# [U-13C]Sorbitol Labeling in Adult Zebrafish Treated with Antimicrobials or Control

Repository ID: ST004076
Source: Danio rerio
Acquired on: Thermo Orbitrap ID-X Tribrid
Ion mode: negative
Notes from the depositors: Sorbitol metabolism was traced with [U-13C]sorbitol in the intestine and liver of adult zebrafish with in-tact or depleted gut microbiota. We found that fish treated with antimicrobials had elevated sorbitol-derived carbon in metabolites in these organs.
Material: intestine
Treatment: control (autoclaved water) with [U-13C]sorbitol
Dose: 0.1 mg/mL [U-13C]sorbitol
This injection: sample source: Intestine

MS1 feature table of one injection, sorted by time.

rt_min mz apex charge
10.28 78.959 7.4e3 -
10.30 89.025 1.3e5 -
10.30 115.004 1.2e4 -
10.30 213.017 8.4e3 1
10.30 287.050 6.1e3 -
10.30 114.019 4.6e3 -
10.31 88.041 1.0e5 -
10.31 214.033 8.1e3 -
10.32 403.556 5.1e3 2
10.33 125.900 3.5e4 -
10.33 217.008 4.6e3 1
10.33 236.015 4.2e3 -
10.34 89.025 1.4e5 -
10.34 160.061 1.1e4 -
10.35 88.041 9.5e4 -
10.35 115.004 8.4e3 -
10.35 260.136 5.0e3 -
10.36 141.013 6.3e3 -
10.39 124.007 5.4e3 -
10.39 121.031 4.8e3 -
10.40 120.038 1.4e4 -
10.40 260.088 9.8e3 1
10.41 243.009 6.2e3 -
10.42 162.041 3.0e4 1
10.42 144.030 1.0e4 -
10.43 89.024 1.4e5 1
10.43 68.996 3.2e4 -
10.44 273.038 4.3e4 1
10.44 120.038 2.0e4 -
10.45 89.025 1.4e5 1
10.45 217.003 3.6e4 -
10.45 664.118 9.4e3 1
10.45 233.077 9.0e3 -
10.45 115.040 5.9e3 -
10.46 215.067 9.1e3 1
10.46 146.025 4.3e3 -
10.47 563.183 2.8e4 1
10.47 503.162 1.1e4 1
10.47 270.101 5.3e3 -
10.47 101.061 4.8e3 -
